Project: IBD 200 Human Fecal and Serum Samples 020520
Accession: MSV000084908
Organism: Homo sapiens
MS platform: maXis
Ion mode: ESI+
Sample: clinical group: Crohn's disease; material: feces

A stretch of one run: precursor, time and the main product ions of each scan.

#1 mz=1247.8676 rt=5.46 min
Product m/z	Height
431.2767	208
432.2795	51
632.4115	38
632.9131	33
817.5843	50
818.5883	44
839.5666	999
840.5709	546
841.5719	135
855.5314	41

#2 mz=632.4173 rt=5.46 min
Product m/z	Height
355.2621	999
356.2659	278
373.2724	434
374.2749	99
419.2639	41
428.2673	78
431.2769	47
437.2725	69
447.2407	59
465.2506	90

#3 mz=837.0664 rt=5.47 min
Product m/z	Height
373.2725	105
426.3204	92
429.2597	82
431.2763	999
432.2790	180
449.2854	57
632.4117	121
632.9147	91
633.4165	41
817.5837	52

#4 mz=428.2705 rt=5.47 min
Product m/z	Height
147.1150	23
159.1148	24
213.1621	27
245.1520	49
337.2503	42
355.2619	999
356.2646	253
357.2685	33
373.2729	58
411.2208	28

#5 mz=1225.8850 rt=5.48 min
Product m/z	Height
355.2620	125
373.2725	486
374.2765	129
391.2825	65
799.5740	144
800.5754	56
817.5842	999
818.5872	541
819.5903	142
820.5938	31

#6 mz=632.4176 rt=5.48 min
Product m/z	Height
355.2625	999
356.2665	288
357.2673	56
373.2717	494
374.2764	112
428.2652	72
431.2768	75
437.2694	75
447.2406	67
465.2518	124

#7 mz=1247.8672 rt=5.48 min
Product m/z	Height
429.2583	36
431.2760	222
432.2782	65
632.4133	25
817.5830	33
818.5905	39
839.5681	999
840.5698	487
841.5731	148
842.5728	29

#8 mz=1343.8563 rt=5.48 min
Product m/z	Height
839.5673	999
840.5707	485
841.5751	152
842.5783	31

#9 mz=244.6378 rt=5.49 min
Product m/z	Height
81.0684	494
97.9653	515
105.0683	352
107.0829	328
170.0751	316
197.1033	353
206.1102	594
215.1164	354
224.1232	999
233.1251	372

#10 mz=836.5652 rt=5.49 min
Product m/z	Height
373.2729	117
426.3208	175
429.2591	148
431.2761	999
432.2790	176
449.2856	56
632.4109	86
632.9148	56
817.5837	91
818.5886	55

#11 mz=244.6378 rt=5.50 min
Product m/z	Height
81.0683	367
97.9659	305
105.0686	416
107.0842	579
119.0835	262
170.0746	369
197.1042	319
206.1114	486
215.1157	321
224.1226	999

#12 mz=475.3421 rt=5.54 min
Product m/z	Height
266.1501	108
355.2616	169
356.2708	54
431.2777	94
447.2420	129
454.2864	89
465.2535	105
472.3019	999
473.3058	451
475.3387	266

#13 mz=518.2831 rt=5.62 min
Product m/z	Height
395.2221	166
413.2341	460
414.2383	105
431.2456	920
432.2482	210
449.2542	584
450.2580	213
467.2673	999
468.2713	223
469.2750	38

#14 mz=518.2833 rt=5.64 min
Product m/z	Height
395.2238	370
396.2260	123
413.2338	633
414.2371	122
431.2463	899
432.2497	240
449.2562	746
450.2584	265
467.2666	999
468.2714	272

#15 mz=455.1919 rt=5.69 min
Product m/z	Height
210.1259	267
211.1313	45
238.1172	26
239.1237	22
266.1519	999
267.1552	263
395.2205	21

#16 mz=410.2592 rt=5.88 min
Product m/z	Height
159.1152	111
173.1314	62
199.1441	73
337.2509	406
338.2563	59
355.2612	999
356.2631	334
357.2774	87
373.2708	513
374.2751	110

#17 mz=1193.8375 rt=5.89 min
Product m/z	Height
391.2848	23
413.2651	999
414.2680	250
415.2802	215
416.2843	55
431.2820	38
803.5426	362
804.5455	186
805.5595	138
806.5605	85

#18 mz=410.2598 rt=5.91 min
Product m/z	Height
109.0991	192
135.1194	179
192.1454	170
207.1357	199
337.2498	664
355.2612	999
356.2608	179
357.2756	276
373.2714	509
374.2726	268

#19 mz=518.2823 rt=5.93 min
Product m/z	Height
413.2345	238
429.2269	756
430.2298	231
431.2453	497
432.2488	169
447.2396	999
448.2412	350
449.2552	522
465.2502	709
467.2633	565

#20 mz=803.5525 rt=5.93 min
Product m/z	Height
355.2661	20
413.2642	999
414.2678	243
415.2773	110
416.2823	43
431.2735	59

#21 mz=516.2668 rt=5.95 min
Product m/z	Height
413.2348	137
429.2305	451
430.2347	136
431.2448	271
447.2384	999
448.2455	260
449.2574	305
465.2514	824
466.2542	204
467.2656	253

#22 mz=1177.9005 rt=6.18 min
Product m/z	Height
357.2775	999
358.2808	235
359.2818	34
375.2878	365
376.2907	89
393.2989	87
749.5725	36
785.5940	190
786.5964	92
787.5986	28

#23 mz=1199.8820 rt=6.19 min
Product m/z	Height
357.2782	69
415.2808	999
416.2842	242
433.2922	213
434.2969	59
611.4291	44
611.9267	33
807.5770	322
808.5800	155
809.5811	50

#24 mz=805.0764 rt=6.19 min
Product m/z	Height
357.2771	256
358.2824	85
415.2812	999
416.2849	191
417.2871	27
433.2914	213
434.2946	46
787.5206	23

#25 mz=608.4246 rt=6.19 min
Product m/z	Height
275.1958	35
357.2778	999
358.2795	290
359.2837	39
415.2752	73
416.2834	33
431.2444	79
449.2569	323
450.2570	100
467.2679	89

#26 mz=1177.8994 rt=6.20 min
Product m/z	Height
357.2778	999
358.2795	260
375.2887	320
376.2924	135
393.2985	112
394.3009	42
749.5770	41
750.5790	49
785.5983	203
786.5969	97

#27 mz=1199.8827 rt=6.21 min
Product m/z	Height
155.0667	62
357.2687	39
415.2797	999
416.2858	301
417.2897	47
433.2931	169
434.2986	61
807.5737	339
808.5820	172
809.5891	45

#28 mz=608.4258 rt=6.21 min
Product m/z	Height
149.1265	71
268.9306	70
339.2629	65
357.2785	999
358.2806	419
415.2866	156
431.2414	123
449.2557	412
450.2577	74
579.2315	69

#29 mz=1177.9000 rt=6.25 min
Product m/z	Height
357.2774	999
358.2806	234
375.2880	461
376.2908	119
393.2980	72
767.5829	100
768.5853	47
785.5942	889
786.5967	461
787.5994	140

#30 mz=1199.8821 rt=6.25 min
Product m/z	Height
415.2807	647
416.2853	155
417.2874	23
433.2916	101
608.4196	31
608.9220	27
807.5759	999
808.5793	501
809.5825	129
810.5850	30

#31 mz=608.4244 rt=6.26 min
Product m/z	Height
357.2770	999
358.2802	247
359.2838	39
403.2673	57
412.2743	68
412.7752	54
421.2773	51
449.2560	73
467.2665	51
608.4175	97

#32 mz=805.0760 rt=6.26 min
Product m/z	Height
357.2762	46
415.2809	999
416.2839	198
417.2884	22
433.2910	157
434.2950	32
608.4191	257
608.9210	185
609.4222	84
609.9241	32

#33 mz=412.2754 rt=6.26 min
Product m/z	Height
147.1141	50
175.1459	57
195.1384	53
215.1773	74
221.1493	69
247.1677	61
339.2701	57
357.2769	999
358.2809	249
395.2235	57

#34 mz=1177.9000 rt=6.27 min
Product m/z	Height
357.2772	978
358.2805	270
375.2875	473
376.2917	126
393.2982	69
767.5842	94
768.5880	51
785.5930	999
786.5955	517
787.6013	137

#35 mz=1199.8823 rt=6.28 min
Product m/z	Height
415.2806	693
416.2833	170
417.2852	29
433.2913	100
434.2928	29
608.4201	23
807.5760	999
808.5793	480
809.5792	145
810.5797	31

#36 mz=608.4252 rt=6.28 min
Product m/z	Height
339.2650	61
357.2758	999
358.2818	281
403.2637	62
403.7676	43
412.2697	82
421.2757	57
449.2560	72
467.2664	65
608.4189	77

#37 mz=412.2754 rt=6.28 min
Product m/z	Height
109.0997	70
135.1161	72
149.1291	81
175.1494	48
195.1358	59
321.2551	63
339.2682	76
357.2764	999
358.2761	203
397.3085	163

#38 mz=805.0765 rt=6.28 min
Product m/z	Height
357.2769	25
415.2801	999
416.2844	197
417.2850	27
433.2918	142
434.2925	34
608.4170	154
608.9225	88
609.4224	50

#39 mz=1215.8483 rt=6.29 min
Product m/z	Height
155.0681	66
357.2826	48
821.5225	35
823.5411	999
824.5439	568
825.5494	201
826.5483	52
827.5529	44
829.4898	35
829.5565	148

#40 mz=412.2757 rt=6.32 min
Product m/z	Height
109.0991	203
135.1149	224
147.1169	162
337.2496	210
339.2641	187
355.2623	349
356.2580	161
357.2751	999
358.2805	276
397.3091	786

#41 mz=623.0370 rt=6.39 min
Product m/z	Height
393.9680	180
413.9741	96
415.9745	86
455.9840	184
475.9946	140
477.9895	354
540.0049	885
541.0099	139
558.0171	321
623.0305	999

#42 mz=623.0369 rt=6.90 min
Product m/z	Height
393.9663	140
413.9758	134
415.9710	102
455.9900	182
475.9918	160
477.9885	310
540.0051	822
541.0056	150
558.0148	246
623.0328	999

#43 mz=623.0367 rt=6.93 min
Product m/z	Height
393.9682	172
413.9732	83
415.9734	164
455.9843	104
475.9961	193
477.9866	247
540.0049	881
541.0064	87
558.0167	252
623.0335	999

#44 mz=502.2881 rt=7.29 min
Product m/z	Height
397.2374	255
398.2459	82
415.2491	416
416.2517	81
433.2102	61
433.2625	762
434.2643	189
451.2711	999
452.2761	320
453.2793	114

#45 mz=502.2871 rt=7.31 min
Product m/z	Height
397.2413	138
398.2439	28
399.2495	27
415.2491	404
416.2546	78
433.2593	592
434.2612	75
451.2713	999
452.2736	239
453.2772	42

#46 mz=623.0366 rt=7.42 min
Product m/z	Height
393.9677	155
413.9753	97
415.9707	134
455.9843	185
457.9858	95
475.9957	187
477.9888	278
540.0062	774
558.0184	218
623.0320	999

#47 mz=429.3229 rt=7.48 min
Product m/z	Height
84.9584	86
90.9754	213
137.0963	115
298.8983	101
321.2137	162
339.2188	999
340.2250	342
357.2295	264
358.2317	92
429.3166	908

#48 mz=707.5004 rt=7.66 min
Product m/z	Height
226.9515	56
479.3238	50
707.4903	999

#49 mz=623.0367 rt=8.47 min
Product m/z	Height
393.9723	152
413.9769	99
415.9740	149
455.9879	96
475.9903	230
477.9891	273
540.0063	742
541.0077	127
558.0141	285
623.0320	999

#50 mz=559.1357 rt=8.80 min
Product m/z	Height
73.0468	48
559.1315	999

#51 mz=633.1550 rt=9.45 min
Product m/z	Height
80.9449	16
82.9439	13
184.8873	33
284.8085	15
355.0722	25
357.0617	28
358.0714	18
362.0287	12
431.0799	15
633.1498	999

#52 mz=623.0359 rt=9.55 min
Product m/z	Height
393.9655	68
413.9701	90
415.9689	87
455.9867	85
457.9805	59
475.9899	164
477.9890	206
540.0056	821
558.0182	165
623.0309	999

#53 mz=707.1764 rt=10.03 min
Product m/z	Height
73.0455	17
184.8846	18
223.0608	34
286.0154	19
355.0663	26
356.0663	21
357.0692	37
361.0196	37
372.0986	24
707.1698	999

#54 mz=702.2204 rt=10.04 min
Product m/z	Height
223.0614	351
285.0074	387
299.0583	332
355.0687	999
356.0695	379
357.0661	567
359.0262	281
371.0971	678
372.0959	286
429.0858	381

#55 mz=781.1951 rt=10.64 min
Product m/z	Height
223.0665	28
287.0008	31
299.0581	44
355.0667	68
356.0740	100
357.0681	83
361.0240	43
372.0976	31
373.0948	39
781.1866	999

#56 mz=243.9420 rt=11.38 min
Product m/z	Height
74.9368	155
83.0589	68
107.0596	51
115.9624	53
124.0855	999
133.9736	130
148.0813	181
165.1126	51

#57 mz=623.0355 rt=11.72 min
Product m/z	Height
216.9206	137
226.9485	246
393.9709	185
413.9721	139
455.9858	189
475.9915	158
477.9868	201
540.0042	895
558.0177	440
623.0334	999

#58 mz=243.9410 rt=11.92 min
Product m/z	Height
74.9367	59
107.0597	110
115.9647	78
117.9756	61
124.0846	999
133.9718	55
148.0853	127

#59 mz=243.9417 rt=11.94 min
Product m/z	Height
66.0329	54
74.9358	76
107.0586	114
124.0859	999
148.0824	148
151.9852	49

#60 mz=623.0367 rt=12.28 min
Product m/z	Height
158.9610	303
351.9554	104
353.9470	123
455.9885	306
475.9870	130
477.9879	297
540.0026	999
541.0067	241
558.0200	237
623.0324	984

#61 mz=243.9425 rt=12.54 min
Product m/z	Height
74.9389	36
83.0606	47
107.0604	69
124.0841	999
133.9695	63
143.9670	36
148.0833	161
165.1111	129

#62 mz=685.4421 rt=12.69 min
Product m/z	Height
64.9771	48
80.9465	117
90.9758	150
123.0393	64
158.9615	158
175.0358	44
216.9202	322
218.9169	69
226.9484	248
685.4348	999

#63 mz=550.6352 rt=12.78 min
Product m/z	Height
80.9450	89
158.9622	106
197.0805	49
218.9152	68
226.9473	68
265.1389	70
298.3485	50
413.1693	44
550.6281	999

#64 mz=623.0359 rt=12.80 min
Product m/z	Height
158.9627	232
226.9507	118
269.9381	104
393.9739	245
413.9770	114
475.9872	215
477.9884	206
540.0048	855
558.0151	209
623.0352	999

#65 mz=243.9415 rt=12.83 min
Product m/z	Height
83.0587	116
107.0556	53
124.0848	999
133.9691	45
148.0852	249
165.1140	39

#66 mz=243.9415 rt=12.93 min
Product m/z	Height
66.0312	49
115.9606	45
124.0849	999
133.9729	131
135.9682	61
148.0841	109
165.1147	99

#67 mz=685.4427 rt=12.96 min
Product m/z	Height
80.9462	36
90.9753	51
158.9609	69
200.9490	44
216.9199	216
218.9169	102
226.9494	228
243.9337	38
683.2835	39
685.4381	999

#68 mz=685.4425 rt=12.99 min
Product m/z	Height
90.9747	56
148.9775	25
200.9533	35
206.8922	32
208.8850	22
216.9203	90
226.9501	141
280.8923	22
352.8976	28
685.4361	999

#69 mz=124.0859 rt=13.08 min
Product m/z	Height
77.0376	365
79.0530	384
80.0473	76
92.0524	67
105.0425	113
106.0627	999
107.0713	626
120.0790	389
121.0861	573
122.0945	488

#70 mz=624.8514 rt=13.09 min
Product m/z	Height
158.9627	34
200.9511	41
216.9212	75
218.9179	27
226.9498	155
477.9981	22
540.0077	92
558.0186	26
622.0288	999
623.0302	143

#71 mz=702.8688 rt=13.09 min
Product m/z	Height
90.9721	56
158.9635	204
200.9519	123
216.9212	79
226.9479	999
294.9401	57
362.9225	163
430.9164	52
607.3846	38
663.4532	38

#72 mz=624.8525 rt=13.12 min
Product m/z	Height
90.9755	33
200.9484	35
216.9233	73
218.9184	37
226.9495	158
352.8972	38
540.0039	73
558.0096	29
622.0282	999
623.0306	171

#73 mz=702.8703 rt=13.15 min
Product m/z	Height
90.9758	72
158.9616	160
226.9490	999
227.9527	42
294.9379	62
362.9243	163
363.9264	22
430.9149	142

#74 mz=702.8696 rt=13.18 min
Product m/z	Height
90.9745	40
158.9611	164
226.9490	999
227.9506	30
294.9369	109
362.9218	157
430.9133	111

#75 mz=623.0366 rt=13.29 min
Product m/z	Height
393.9651	74
413.9792	48
415.9716	83
455.9854	68
475.9926	99
477.9912	215
540.0060	709
541.0007	61
558.0144	206
623.0325	999
